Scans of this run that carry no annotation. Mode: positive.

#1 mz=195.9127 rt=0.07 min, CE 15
103.869:24 116.932:20 120.955:23 123.896:39 127.997:45 132.996:17 138.068:33 138.952:35 138.963:100 140.958:24 150.986:27 153.952:18 172.160:59 180.896:17

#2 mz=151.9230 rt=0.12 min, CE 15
137.905:100

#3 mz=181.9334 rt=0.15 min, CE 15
102.956:96 108.046:100 116.929:73 150.914:62

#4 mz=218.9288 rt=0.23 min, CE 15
117.982:22 118.925:25 131.915:81 132.902:41 132.953:17 133.100:28 133.914:100 135.916:28 149.929:28 164.972:40 202.054:52

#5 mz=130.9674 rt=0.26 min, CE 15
101.950:42 115.967:100

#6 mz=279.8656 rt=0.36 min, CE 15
113.968:100 129.902:35 149.907:36 166.939:59 173.000:66 173.051:86 180.980:43 201.045:88 201.051:84 201.885:52 202.044:35 204.837:38 209.872:41 219.061:46 229.879:34 241.008:50 242.878:52 279.868:36

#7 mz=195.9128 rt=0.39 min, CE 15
106.367:46 106.864:100 119.972:31 131.304:60 139.951:88

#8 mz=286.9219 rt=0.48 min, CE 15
113.912:5 199.894:5 209.874:100 210.873:8 210.881:10 211.869:6 211.875:8 212.870:4 227.885:46 227.907:4 228.880:6 228.888:9 231.825:4 247.894:3 250.901:14 252.894:5 268.894:3 268.912:6

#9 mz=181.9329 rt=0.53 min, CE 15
116.933:32 126.976:73 127.012:100 127.887:34 142.951:64 146.977:59 160.923:59 160.947:43 162.942:43 172.881:48 177.024:84

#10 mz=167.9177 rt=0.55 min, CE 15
101.019:48 102.971:58 112.922:74 131.013:100 131.163:58 140.037:68

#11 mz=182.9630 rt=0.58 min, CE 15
112.974:54 126.972:70 139.308:59 142.947:100 150.502:41

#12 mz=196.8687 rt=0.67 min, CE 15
119.171:100

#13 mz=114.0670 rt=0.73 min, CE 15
110.046:10 114.067:100

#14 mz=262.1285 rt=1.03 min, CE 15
103.041:18 112.040:15 115.969:22 116.965:23 119.051:22 130.049:22 131.951:26 136.077:100 136.984:14 139.954:14 144.108:15 151.032:14 155.019:14 179.068:32 217.092:19 218.066:19 220.071:17 221.949:17

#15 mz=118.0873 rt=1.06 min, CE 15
117.059:100

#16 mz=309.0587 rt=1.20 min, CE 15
119.051:100 123.093:31 130.063:37 157.036:27 163.955:30 165.056:35 169.911:28 176.042:63 181.885:27 192.038:40 192.851:27 195.952:38 202.086:61 202.989:25 206.977:34 214.126:32 228.889:32 231.029:55

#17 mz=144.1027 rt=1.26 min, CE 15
102.057:2 117.072:2 121.032:4 137.896:2 144.104:100

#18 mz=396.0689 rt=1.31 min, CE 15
104.949:36 128.051:30 136.950:52 145.067:59 179.005:43 180.984:51 184.086:33 190.021:43 196.037:100 205.005:59 207.003:30 222.115:32 257.077:33 258.996:35 275.988:40 316.986:33 335.127:36 396.067:55

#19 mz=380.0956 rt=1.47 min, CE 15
136.063:26 148.060:39 152.073:24 162.076:81 162.084:36 165.828:30 185.018:27 187.860:28 188.058:59 204.062:100 205.066:35 234.063:26 252.072:74 252.077:31 308.951:21 342.218:23 366.807:42 380.092:33

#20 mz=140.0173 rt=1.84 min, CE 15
109.053:100 112.020:33 113.000:33 140.017:30

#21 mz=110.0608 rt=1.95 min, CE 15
109.052:11 110.061:100

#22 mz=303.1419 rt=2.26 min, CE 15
101.043:11 112.075:11 138.095:7 144.101:8 153.959:8 188.031:7 190.044:23 193.081:15 199.066:9 213.024:9 215.039:52 230.050:16 248.017:11 257.038:13 258.044:100 263.043:18 290.016:13 291.024:29

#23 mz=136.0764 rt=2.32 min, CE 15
106.067:100

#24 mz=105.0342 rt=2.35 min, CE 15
105.035:100

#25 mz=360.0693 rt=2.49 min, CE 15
116.047:10 116.051:16 118.068:10 144.045:100 145.105:24 148.078:13 183.118:10 185.072:17 195.140:11 198.092:14 199.020:26 202.087:11 205.990:11 214.092:13 217.035:10 241.075:10 261.146:12 284.978:10

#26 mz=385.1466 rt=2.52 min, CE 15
107.085:58 125.026:47 133.105:51 144.046:100 145.088:67 149.133:38 163.121:44 167.036:44 167.060:58 188.963:37 207.099:60 209.114:58 209.119:49 211.028:64 211.129:88 220.987:70 231.073:37 271.001:36

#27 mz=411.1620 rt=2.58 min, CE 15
110.072:4 127.006:11 131.065:3 135.048:4 149.097:4 153.022:9 158.104:3 193.053:4 214.042:3 216.068:3 222.115:3 235.130:100 236.097:3 236.134:15 241.072:10 241.079:12 403.119:3 411.161:6

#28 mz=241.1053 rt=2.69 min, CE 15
109.073:39 115.056:42 121.067:51 130.063:77 132.994:77 141.055:49 147.083:51 148.062:39 159.028:61 167.074:97 185.194:56 186.104:73 194.027:42 198.068:41 216.071:46 232.930:100 238.867:46 239.082:41

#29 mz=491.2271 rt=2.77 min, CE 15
143.086:51 163.076:100 171.116:58 179.086:54 183.117:47 193.101:85 195.117:56 205.100:57 207.116:60 219.117:55 221.135:53 265.123:61 279.138:62 315.085:78 321.188:49 349.182:86 377.173:52 395.182:55

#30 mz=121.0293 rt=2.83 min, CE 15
104.364:17 121.030:100

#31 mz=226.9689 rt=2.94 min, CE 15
119.993:30 120.084:20 128.067:42 134.069:21 141.072:19 147.011:24 147.984:100 147.988:48 159.091:26 166.086:21 170.047:37 170.991:31 173.028:18 178.078:24 188.092:16 213.168:19 214.069:39 219.031:25

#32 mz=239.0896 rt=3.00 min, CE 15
107.048:51 107.083:51 111.044:61 128.061:43 148.989:53 149.041:44 149.045:52 159.013:57 160.112:41 160.116:89 168.069:53 169.053:64 170.098:54 179.036:62 194.104:42 197.082:41 199.051:42 239.089:100

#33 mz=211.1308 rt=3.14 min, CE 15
100.934:69 105.068:36 112.992:46 113.964:85 122.953:35 128.061:46 133.911:39 139.052:37 140.048:35 140.962:87 141.060:59 145.030:46 152.054:100 157.056:56 165.070:72 167.057:46 174.922:38 185.089:39

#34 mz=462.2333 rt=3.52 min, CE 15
125.025:10 138.984:14 140.069:33 153.018:21 168.973:12 174.143:13 227.129:16 237.040:14 239.037:10 253.038:31 267.065:15 288.098:12 289.140:16 290.150:14 311.067:11 381.770:14 449.108:19 462.230:100

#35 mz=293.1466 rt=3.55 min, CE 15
103.055:16 108.996:20 116.025:16 120.084:17 126.952:19 131.966:17 141.001:22 144.959:19 147.120:25 165.056:42 166.078:19 167.061:17 168.072:100 185.060:19 209.888:19 244.058:25 248.948:18 267.102:20

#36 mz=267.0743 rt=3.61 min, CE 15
115.055:64 116.058:9 124.032:4 142.067:14 143.075:4 153.918:3 167.087:3 170.061:100 171.014:4 171.063:23 179.039:4 181.055:3 184.990:4 192.049:4 203.107:3 205.241:3 210.881:3 250.199:5

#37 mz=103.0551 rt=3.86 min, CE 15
103.057:100

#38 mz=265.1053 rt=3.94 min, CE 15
115.056:36 116.931:44 119.086:42 130.052:48 132.901:30 133.913:100 141.074:42 153.022:35 153.910:64 177.046:33 179.036:36 182.084:40 184.079:32 186.884:37 191.042:38 194.075:35 216.104:58 226.008:32

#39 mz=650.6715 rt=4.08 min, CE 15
175.112:35 317.914:29 321.076:29 391.700:37 444.223:52 476.147:34 562.399:30 615.321:44 616.625:38 635.990:100 638.671:39 640.676:47 641.340:34 641.671:35 642.772:46 644.234:40 645.344:41 650.671:65

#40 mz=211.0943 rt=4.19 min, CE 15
106.025:100 113.965:84 128.057:25 151.893:32 161.031:32 165.041:39 166.066:34 169.121:50 174.016:57 181.078:25 188.879:61 195.093:50

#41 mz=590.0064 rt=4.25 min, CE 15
155.001:42 159.113:44 259.143:35 278.063:58 295.083:37 295.126:39 313.115:32 344.000:35 373.040:33 385.147:46 391.131:82 392.136:100 418.410:33 476.097:40 476.811:36 532.306:44 543.318:71 545.595:37

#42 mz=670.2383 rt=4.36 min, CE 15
154.020:11 210.008:26 221.051:13 224.055:10 239.082:20 263.061:11 280.088:100 281.087:16 281.094:51 283.095:16 298.092:32 298.100:52 299.100:10 342.090:18 384.099:18 500.116:11 601.256:11 670.237:14

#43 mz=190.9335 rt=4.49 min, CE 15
104.058:74 105.070:36 107.051:71 109.041:78 109.946:69 110.976:50 115.053:63 115.058:49 119.085:40 123.041:45 133.089:100 135.046:48 146.059:55 162.050:67 178.078:40

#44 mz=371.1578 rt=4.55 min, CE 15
130.080:16 131.051:10 162.079:15 163.080:10 183.020:11 193.117:25 193.123:62 194.124:60 197.055:10 198.035:10 199.025:19 217.032:16 219.100:10 223.064:10 238.044:12 264.163:10 269.131:12 371.157:100

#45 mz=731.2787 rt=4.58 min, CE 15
125.999:11 152.985:10 185.149:11 191.079:40 307.179:11 339.111:16 369.152:23 385.115:100 403.137:15 407.734:10 443.109:14 457.223:12 491.088:13 554.256:14 555.254:21 556.259:11 576.602:11 731.279:32

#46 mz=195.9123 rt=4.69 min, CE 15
113.987:68 115.057:37 118.064:40 119.088:39 124.049:76 128.063:39 131.049:39 138.066:41 152.911:37 153.072:59 153.913:39 154.063:49 158.960:100 159.971:73 167.085:46 179.039:56

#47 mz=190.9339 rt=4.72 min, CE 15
107.049:51 107.085:53 111.929:32 122.061:42 131.086:31 136.052:32 143.944:100 145.067:32 147.161:39 149.909:45 150.914:34 151.005:34 153.068:56 161.095:41 162.097:58 164.039:37 176.110:37 178.079:37

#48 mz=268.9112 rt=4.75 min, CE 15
110.059:31 111.045:42 127.059:60 130.046:32 131.051:60 132.906:44 139.108:37 153.069:32 159.116:100 164.931:55 171.121:69 173.131:42 183.071:31 190.872:42 192.879:68 212.894:47 213.092:42 231.150:35

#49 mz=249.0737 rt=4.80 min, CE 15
132.905:57 133.905:8 133.911:6 149.908:100 150.915:14 151.909:9 166.007:7 167.861:8 167.917:26 168.924:9 169.045:10 173.098:6 185.095:8 190.932:14 193.044:6 211.048:6 234.207:6 235.248:10

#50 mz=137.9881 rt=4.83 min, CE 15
122.073:100

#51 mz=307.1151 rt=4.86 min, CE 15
130.910:3 161.028:4 178.032:7 191.091:4 192.869:6 193.033:4 204.040:3 205.116:3 207.876:8 209.874:100 210.883:3 227.886:18 228.882:3 228.890:4 250.900:24 257.973:4 269.160:4 288.806:4

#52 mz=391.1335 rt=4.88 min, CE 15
109.102:26 149.025:32 153.057:27 154.067:54 160.092:31 181.048:25 197.080:100 197.085:69 197.119:32 198.087:76 209.138:35 215.134:30 215.986:28 237.152:27 277.039:73 318.238:24 349.095:36 375.126:27

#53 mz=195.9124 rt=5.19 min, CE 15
112.039:41 113.941:36 115.969:44 117.936:38 120.957:66 136.048:87 138.965:95 140.017:41 147.934:100 152.155:46 178.980:97

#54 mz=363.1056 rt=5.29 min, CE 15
122.978:63 137.134:60 172.994:60 173.061:74 189.872:72 191.039:60 209.869:93 210.052:74 210.928:62 227.096:86 229.140:91 245.083:79 247.836:74 268.848:79 271.089:84 288.924:77 289.843:100 303.048:81

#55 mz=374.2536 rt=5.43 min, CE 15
105.070:44 109.104:55 150.916:45 153.058:55 155.008:44 155.087:50 171.872:45 211.008:48 223.111:50 243.912:59 247.072:42 249.020:77 250.092:42 292.074:49 315.103:61 316.052:54 319.063:45 374.254:100

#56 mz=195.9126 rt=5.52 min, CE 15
106.954:67 113.966:66 115.056:58 137.176:56 154.064:100 156.095:42 182.111:53

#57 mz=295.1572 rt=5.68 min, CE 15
118.078:45 132.908:100 138.025:34 144.096:55 151.007:45 153.070:49 153.096:49 159.117:69 160.075:47 161.131:40 171.084:36 174.013:37 180.095:48 205.104:53 212.068:64 214.130:37 219.064:38 281.087:47

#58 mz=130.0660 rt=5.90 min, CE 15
115.054:100 115.966:43 116.064:51 128.063:41 130.068:70

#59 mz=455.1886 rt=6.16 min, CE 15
133.065:15 133.104:18 147.079:19 149.059:17 157.101:15 161.096:18 185.133:20 199.032:15 217.159:77 265.164:35 267.971:19 279.155:100 279.194:25 280.161:28 281.171:32 281.222:14 412.168:14 447.143:14

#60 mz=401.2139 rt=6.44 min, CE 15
119.075:16 134.098:13 147.122:16 168.105:23 219.086:13 223.224:14 225.182:88 226.054:14 261.991:15 263.091:16 278.097:21 278.104:33 305.241:14 324.183:14 331.202:34 331.213:100 383.076:15 401.213:13

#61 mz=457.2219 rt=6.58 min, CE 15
157.099:7 183.081:9 183.117:13 212.151:8 223.114:8 227.180:33 228.184:12 235.111:9 236.155:8 265.120:7 271.130:9 281.173:100 281.180:21 283.189:88 284.191:28 327.198:7 351.193:17 457.225:9

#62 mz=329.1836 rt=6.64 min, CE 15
141.071:86 144.082:64 148.052:64 156.085:87 157.097:61 167.042:100 193.031:93 198.071:66 201.166:63 208.103:80 209.064:70 209.133:70 209.872:94 239.189:61 249.293:60 253.200:93 254.210:63 329.184:83

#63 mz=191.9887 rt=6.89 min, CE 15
105.070:52 110.075:46 110.998:100 112.999:55 115.056:23 131.018:45 133.069:48 134.091:32 135.079:25 137.062:34 143.083:22 147.194:46 149.096:29 151.059:45 159.893:29 162.103:23 163.110:29 190.075:26

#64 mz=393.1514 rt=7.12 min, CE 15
105.071:100 117.069:41 165.039:51 194.995:39 200.964:56 211.007:44 214.979:78 215.078:46 227.137:37 242.021:37 296.035:43 298.052:79 301.221:44 306.711:52 329.242:46 331.254:39 366.828:38 383.313:41

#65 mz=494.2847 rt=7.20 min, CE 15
118.075:37 136.115:20 180.103:22 196.088:34 216.104:29 262.066:26 319.227:46 321.202:33 321.209:29 329.178:20 338.228:23 375.197:20 397.259:27 398.275:22 415.151:46 439.170:25 480.164:20 494.289:100

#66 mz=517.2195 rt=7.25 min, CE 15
127.090:40 133.103:42 146.102:47 181.110:47 191.103:47 199.022:47 281.346:44 318.222:64 319.086:44 345.230:51 367.253:48 377.162:44 400.988:38 406.750:84 430.187:81 447.295:89 463.211:48 487.742:100

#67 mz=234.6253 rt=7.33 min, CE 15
105.070:40 111.080:63 116.061:31 116.065:61 119.087:48 131.915:62 132.906:52 134.967:83 150.956:67 152.904:39 154.903:33 159.011:100 167.918:73 177.917:58 181.063:40 195.118:31 196.913:88 211.111:31

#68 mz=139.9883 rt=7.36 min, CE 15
100.957:35 113.525:33 117.799:100 128.063:44

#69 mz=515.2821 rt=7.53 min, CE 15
118.972:71 141.955:50 154.918:92 169.017:52 214.914:52 243.214:92 253.144:48 273.147:46 309.105:83 315.004:60 333.059:48 339.188:48 339.202:100 340.193:46 343.271:56 372.189:58 412.017:52 472.293:48

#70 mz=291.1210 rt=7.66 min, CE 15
104.058:55 107.987:38 137.042:55 145.004:40 148.073:45 152.086:40 152.197:77 165.094:62 167.142:40 176.188:66 179.118:49 192.845:81 203.073:45 235.148:51 247.174:40 251.011:100 255.165:40 291.117:94

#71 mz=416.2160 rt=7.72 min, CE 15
121.100:95 147.115:59 149.132:95 154.973:54 163.206:69 163.869:100 166.085:43 173.133:100 199.154:46 204.054:56 217.160:41 241.195:49 281.226:59 284.129:38 371.151:38 393.322:49 393.657:51 399.327:38

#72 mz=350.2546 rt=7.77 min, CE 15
102.054:35 106.070:52 115.092:68 119.089:41 141.068:49 148.084:41 161.079:35 164.872:47 171.122:100 172.087:30 182.022:67 182.063:41 200.950:35 232.058:46 252.104:33 270.276:29 278.845:44 299.187:32

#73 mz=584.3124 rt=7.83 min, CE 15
116.950:11 278.217:12 302.222:30 321.670:13 358.018:12 385.038:12 387.079:13 403.724:12 414.936:13 442.326:13 453.527:12 461.096:13 488.833:21 507.573:23 509.800:16 519.279:30 530.176:11 584.317:100

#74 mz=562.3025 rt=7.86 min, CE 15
118.971:69 155.100:67 163.084:33 164.923:29 183.120:45 186.916:41 195.108:27 250.072:100 319.191:45 345.210:34 357.739:29 358.207:33 394.268:45 431.305:36 497.343:26 507.786:40 562.307:58

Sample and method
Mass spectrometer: Waters SYNAPT G2-S
